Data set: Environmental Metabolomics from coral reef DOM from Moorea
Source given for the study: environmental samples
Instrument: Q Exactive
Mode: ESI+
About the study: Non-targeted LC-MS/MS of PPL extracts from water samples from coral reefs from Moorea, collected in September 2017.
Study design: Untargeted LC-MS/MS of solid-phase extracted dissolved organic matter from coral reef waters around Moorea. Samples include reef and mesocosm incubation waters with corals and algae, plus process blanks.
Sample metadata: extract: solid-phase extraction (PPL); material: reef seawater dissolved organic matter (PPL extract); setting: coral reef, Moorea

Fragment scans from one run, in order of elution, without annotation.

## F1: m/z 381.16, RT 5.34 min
157.101,34% 173.096,33% 215.107,47% 229.122,44% 243.102,42% 257.118,49% 285.112,45% 303.124,54% 317.139,41% 331.119,34% 335.150,35% 349.136,64% 363.143,59% 381.156,100%

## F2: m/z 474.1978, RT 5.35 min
301.107,60% 315.123,60% 319.118,68% 329.102,59% 333.133,63% 347.112,68% 361.128,100% 379.140,96% 389.119,58% 393.157,70% 407.132,95% 421.146,65% 425.146,57% 439.159,88%

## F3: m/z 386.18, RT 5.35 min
227.107,24% 231.102,27% 245.118,35% 273.114,40% 287.129,27% 291.124,53% 305.140,47% 309.135,25% 319.120,38% 323.151,34% 333.135,46% 337.131,44% 351.144,100% 369.155,54%

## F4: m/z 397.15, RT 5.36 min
185.096,84% 203.106,77% 213.092,85% 215.107,81% 231.101,91% 245.117,100% 259.094,86% 273.113,90% 287.128,83% 301.107,80% 301.143,86% 319.119,99% 347.112,88% 365.126,95%

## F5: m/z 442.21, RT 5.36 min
315.122,55% 329.101,56% 329.139,86% 343.154,55% 347.113,84% 347.149,56% 357.134,54% 361.128,73% 375.148,64% 379.135,57% 389.162,95% 393.112,62% 407.133,92% 407.179,100%

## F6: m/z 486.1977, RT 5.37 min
313.107,56% 345.134,62% 359.112,56% 373.129,84% 391.141,91% 401.116,54% 405.156,59% 419.129,74% 423.169,47% 433.140,64% 437.143,62% 447.349,52% 451.156,100% 486.200,74%

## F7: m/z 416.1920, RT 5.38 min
243.102,48% 257.118,51% 261.113,47% 275.129,54% 289.108,52% 303.124,84% 307.119,51% 321.135,79% 331.119,49% 335.151,72% 349.130,93% 363.146,83% 367.141,71% 381.157,100%

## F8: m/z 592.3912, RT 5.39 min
81.070,14% 87.044,20% 89.060,100% 99.081,34% 107.070,4% 113.096,3% 131.070,5% 133.086,72% 143.107,16% 177.112,18% 187.133,17% 239.149,6% 283.176,4% 575.365,15%

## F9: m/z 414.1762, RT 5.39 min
87.044,40% 99.044,95% 117.055,100% 127.075,66% 318.098,31% 319.118,29% 333.133,28% 350.124,38% 351.144,27% 365.123,26% 379.138,49% 379.179,26% 382.151,37% 397.146,27%

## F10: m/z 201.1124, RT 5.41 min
81.070,7% 95.086,26% 97.065,4% 105.070,4% 107.086,4% 109.065,5% 123.081,63% 133.065,6% 141.091,9% 151.076,100% 155.107,18% 169.086,9% 183.102,3%

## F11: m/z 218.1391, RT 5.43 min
95.086,8% 123.081,21% 141.091,4% 151.076,100% 155.107,25% 169.086,10% 183.102,15% 186.055,18% 187.097,10% 201.112,21%

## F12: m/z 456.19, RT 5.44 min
269.117,38% 297.112,39% 301.107,36% 315.122,47% 343.118,47% 361.128,64% 375.144,55% 389.119,58% 393.155,48% 403.130,44% 403.184,50% 407.130,59% 421.146,100% 439.157,52%

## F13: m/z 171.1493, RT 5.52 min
83.086,13% 89.071,82% 171.149,100%

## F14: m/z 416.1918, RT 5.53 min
87.044,40% 89.060,62% 115.075,100% 131.070,22% 133.086,78% 207.123,32% 303.122,28% 321.134,28% 331.118,18% 335.149,21% 349.129,29% 363.144,21% 367.139,21% 381.156,34%

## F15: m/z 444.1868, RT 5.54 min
271.097,64% 285.112,54% 289.107,56% 303.123,77% 317.102,60% 331.117,89% 345.134,52% 349.129,94% 363.144,63% 377.121,90% 381.155,50% 391.134,68% 395.132,79% 409.146,100%

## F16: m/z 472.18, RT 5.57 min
89.060,71% 117.055,100% 285.112,58% 299.128,63% 317.139,59% 345.134,72% 359.149,78% 377.119,80% 387.146,61% 391.135,74% 405.160,78% 419.175,64% 423.165,57% 437.182,76%

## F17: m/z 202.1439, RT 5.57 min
79.054,6% 81.070,3% 83.086,11% 93.070,5% 97.101,31% 107.086,28% 124.112,10% 125.096,47% 135.081,25% 142.123,13% 152.107,8% 153.091,20% 170.118,100% 171.102,3%

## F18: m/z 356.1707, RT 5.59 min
130.065,22% 176.070,10% 190.086,25% 261.113,14% 264.124,11% 275.128,11% 289.107,11% 293.138,13% 303.123,11% 307.118,11% 321.134,29% 324.144,70% 339.145,20% 356.170,100%

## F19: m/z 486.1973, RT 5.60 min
257.117,53% 271.097,56% 285.112,53% 313.107,56% 331.118,51% 345.133,70% 373.128,90% 391.137,87% 405.151,55% 419.129,86% 433.198,51% 437.142,76% 447.349,56% 451.156,100%

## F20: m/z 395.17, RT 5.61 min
215.107,48% 229.123,45% 239.107,41% 257.118,47% 271.133,57% 285.113,46% 299.128,51% 317.140,57% 331.158,39% 345.135,47% 359.149,49% 363.153,63% 377.161,68% 395.172,100%

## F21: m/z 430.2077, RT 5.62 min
87.044,74% 289.107,60% 303.122,64% 317.102,59% 317.139,84% 335.112,91% 345.133,63% 349.128,63% 363.107,60% 363.145,83% 377.161,80% 381.117,60% 395.133,78% 395.171,100%

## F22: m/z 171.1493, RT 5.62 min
83.086,12% 89.071,71% 171.149,100%

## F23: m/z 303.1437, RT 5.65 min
105.070,6% 129.018,100% 139.003,10% 147.029,6% 157.013,23% 165.091,6% 175.076,7% 183.066,13% 185.081,48% 193.086,9% 203.092,8% 207.102,8% 268.163,8% 271.108,6%

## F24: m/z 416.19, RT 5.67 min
215.107,47% 261.113,52% 275.128,55% 289.107,53% 303.123,91% 321.134,73% 331.118,54% 335.149,68% 339.144,51% 349.129,91% 353.160,49% 363.144,71% 367.139,77% 381.156,100%

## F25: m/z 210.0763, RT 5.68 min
154.050,100% 196.060,38% 210.076,41%

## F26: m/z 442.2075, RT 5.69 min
241.123,44% 287.128,45% 301.143,51% 329.139,78% 343.155,45% 347.112,46% 347.150,72% 357.134,44% 361.165,65% 375.147,75% 389.161,84% 393.160,58% 407.131,60% 407.171,100%

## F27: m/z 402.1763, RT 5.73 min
247.097,22% 261.112,26% 275.092,23% 289.107,30% 293.102,20% 307.118,40% 321.134,24% 325.128,22% 335.112,33% 339.145,21% 342.111,32% 353.124,35% 367.139,40% 370.106,100%

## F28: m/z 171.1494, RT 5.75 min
83.086,13% 89.071,72% 93.070,3% 111.044,3% 111.081,5% 154.123,3% 171.149,100%

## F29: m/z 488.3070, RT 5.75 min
81.070,8% 87.044,9% 89.060,59% 99.081,32% 117.055,100% 133.086,51% 143.107,9% 161.081,5% 177.112,12% 187.133,4% 195.123,4% 239.149,9% 447.347,4% 471.281,16%

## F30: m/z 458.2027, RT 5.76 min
87.044,94% 99.044,70% 285.112,64% 299.128,55% 317.139,55% 327.123,57% 331.118,65% 345.133,71% 363.145,91% 373.128,55% 391.139,97% 405.152,64% 409.153,80% 423.166,100%

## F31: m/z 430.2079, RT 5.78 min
289.107,65% 303.123,76% 317.139,97% 335.112,83% 335.149,76% 345.134,63% 349.128,66% 349.165,67% 363.107,78% 363.145,98% 377.160,85% 381.118,67% 395.133,90% 395.171,100%

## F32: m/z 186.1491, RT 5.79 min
79.054,4% 81.070,6% 91.054,25% 93.070,23% 95.086,75% 100.076,4% 109.101,81% 112.112,7% 119.086,52% 134.097,16% 136.112,8% 137.096,97% 154.123,34% 186.149,100%

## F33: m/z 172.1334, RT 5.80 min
81.070,6% 83.086,5% 91.054,3% 95.086,7% 109.101,100% 111.081,4% 119.086,8% 137.096,6% 155.107,13%

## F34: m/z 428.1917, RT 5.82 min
89.060,38% 273.113,45% 287.128,54% 301.107,37% 315.122,56% 333.133,57% 347.149,61% 351.144,40% 361.128,56% 365.160,49% 375.144,57% 379.140,60% 393.154,100% 411.167,55%

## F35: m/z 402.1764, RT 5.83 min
247.097,62% 261.113,65% 275.092,63% 289.107,84% 289.143,79% 307.118,100% 321.133,61% 325.128,67% 335.112,93% 339.145,74% 349.165,72% 353.124,92% 367.138,93% 367.176,61%

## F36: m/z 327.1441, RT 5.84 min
137.060,58% 189.091,43% 203.106,42% 213.091,35% 217.086,31% 231.102,89% 233.117,32% 241.086,34% 249.112,50% 259.096,100% 267.122,27% 277.107,72% 295.117,60% 313.128,48%

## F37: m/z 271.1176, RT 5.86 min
105.070,15% 139.003,28% 151.076,17% 155.034,79% 157.013,19% 165.091,18% 169.050,34% 171.029,24% 179.070,23% 183.029,100% 193.086,32% 215.055,36% 239.091,21% 271.116,40%

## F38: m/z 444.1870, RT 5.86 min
285.112,47% 289.107,59% 303.122,63% 317.102,50% 331.117,66% 331.154,47% 349.128,93% 363.144,53% 377.122,75% 377.161,47% 381.153,50% 391.132,48% 395.130,74% 409.145,100%

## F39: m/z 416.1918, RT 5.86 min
89.060,100% 133.086,51% 243.101,20% 261.113,21% 275.128,21% 289.107,22% 303.123,31% 321.133,36% 335.149,26% 349.128,36% 353.159,19% 363.144,23% 367.139,29% 381.154,36%

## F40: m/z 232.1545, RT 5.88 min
95.086,6% 97.065,15% 101.096,16% 113.096,8% 129.091,100% 155.107,48% 157.086,22% 197.117,6% 215.128,24%

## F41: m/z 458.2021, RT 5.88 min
257.118,52% 285.112,52% 303.123,51% 317.138,60% 331.117,61% 345.134,87% 349.129,47% 363.144,63% 373.126,55% 377.164,51% 391.139,100% 405.151,64% 409.151,69% 423.166,95%

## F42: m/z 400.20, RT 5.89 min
245.118,36% 259.133,43% 273.113,37% 287.128,64% 291.123,39% 305.139,60% 319.154,49% 333.134,63% 337.165,41% 347.149,66% 351.145,74% 365.123,36% 365.160,100% 383.171,57%

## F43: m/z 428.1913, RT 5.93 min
117.055,82% 273.112,60% 287.128,56% 301.107,54% 315.122,77% 333.133,91% 347.149,59% 351.145,51% 361.128,85% 365.159,64% 375.144,49% 379.139,81% 393.154,100% 411.166,67%

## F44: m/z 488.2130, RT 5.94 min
301.107,72% 315.123,61% 329.138,58% 333.134,66% 343.118,73% 361.128,74% 375.144,98% 393.158,70% 403.134,62% 421.150,100% 435.161,80% 439.164,58% 447.349,66% 453.174,73%

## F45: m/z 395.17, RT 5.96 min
201.091,32% 229.123,40% 239.107,31% 253.123,30% 257.117,40% 271.133,40% 285.113,31% 299.128,42% 317.139,46% 345.135,32% 359.149,32% 363.151,35% 377.161,40% 395.171,100%

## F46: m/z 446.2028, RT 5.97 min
231.101,58% 245.118,54% 259.098,57% 273.112,84% 301.107,62% 319.118,85% 333.133,86% 337.128,62% 351.144,82% 361.128,73% 379.139,100% 393.154,72% 397.152,60% 411.167,81%

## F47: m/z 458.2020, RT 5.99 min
89.060,54% 117.055,83% 257.118,52% 285.112,70% 303.123,52% 317.139,59% 331.118,63% 345.134,81% 363.144,93% 377.162,65% 391.138,99% 405.151,69% 409.152,70% 423.165,100%

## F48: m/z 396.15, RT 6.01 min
101.060,100% 164.071,8% 165.074,7% 196.097,8% 197.099,10% 301.144,7% 315.160,11% 333.164,6% 343.155,9% 361.128,9% 361.166,18% 364.138,8% 379.138,8% 379.177,14%

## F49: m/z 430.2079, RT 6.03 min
89.060,100% 133.086,58% 257.118,50% 275.128,56% 303.123,63% 317.139,79% 335.112,55% 335.149,74% 345.134,54% 363.145,78% 377.160,65% 381.156,61% 395.132,50% 395.171,73%

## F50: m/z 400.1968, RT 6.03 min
245.118,36% 259.133,40% 273.113,36% 287.128,58% 305.102,32% 305.138,61% 315.123,36% 319.155,45% 333.134,66% 337.165,35% 347.149,52% 351.145,58% 365.160,100% 383.173,52%

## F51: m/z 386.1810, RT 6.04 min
231.102,37% 245.118,46% 263.128,33% 273.112,53% 277.108,35% 291.123,72% 305.138,50% 309.133,39% 319.118,57% 323.149,48% 333.133,42% 337.128,81% 351.144,100% 369.154,56%

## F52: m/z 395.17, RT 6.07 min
173.096,41% 211.113,38% 215.108,44% 243.139,45% 257.117,46% 271.133,45% 285.113,38% 299.129,54% 317.139,70% 331.160,37% 345.134,41% 363.149,47% 377.160,55% 395.170,100%

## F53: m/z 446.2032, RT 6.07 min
259.097,60% 273.112,85% 291.123,72% 301.107,90% 319.118,78% 333.134,100% 337.128,64% 351.145,98% 361.128,71% 365.161,62% 379.139,100% 393.152,68% 397.152,82% 411.168,92%

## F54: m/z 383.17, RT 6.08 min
185.097,64% 203.107,67% 213.092,64% 227.107,83% 231.102,73% 241.123,70% 245.118,98% 259.134,94% 273.113,88% 287.128,100% 305.139,90% 333.133,85% 351.143,63% 383.170,99%

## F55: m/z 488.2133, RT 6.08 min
301.107,52% 315.123,64% 329.139,51% 343.118,76% 347.114,50% 361.128,66% 375.144,100% 379.138,66% 393.157,72% 403.135,72% 421.149,95% 435.161,60% 439.164,73% 447.347,67%

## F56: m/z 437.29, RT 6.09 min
89.060,100% 211.113,60% 239.108,57% 253.123,63% 257.117,58% 281.118,59% 299.129,61% 313.144,62% 327.124,57% 341.139,73% 359.150,84% 387.143,69% 405.161,61% 419.168,88%

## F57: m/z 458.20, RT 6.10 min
285.113,64% 299.128,61% 303.123,66% 313.107,59% 317.139,62% 331.118,63% 345.134,89% 363.145,98% 373.126,60% 377.161,56% 391.138,84% 405.150,63% 409.149,86% 423.163,100%

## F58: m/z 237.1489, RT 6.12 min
93.070,4% 109.065,5% 111.021,4% 121.065,6% 131.086,5% 135.081,6% 137.060,6% 159.117,26% 163.076,10% 177.091,5% 177.128,10% 181.086,15% 219.138,9% 237.149,100%

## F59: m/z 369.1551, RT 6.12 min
99.044,69% 119.086,70% 157.101,55% 189.091,64% 203.107,66% 213.092,61% 217.087,55% 217.123,57% 231.102,91% 245.117,85% 273.113,82% 291.123,85% 319.118,62% 369.153,100%

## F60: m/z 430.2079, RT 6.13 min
257.117,66% 261.113,53% 275.128,59% 289.143,56% 303.123,72% 317.139,92% 335.113,64% 335.150,74% 345.134,78% 363.144,89% 377.161,61% 381.117,56% 381.156,80% 395.171,100%
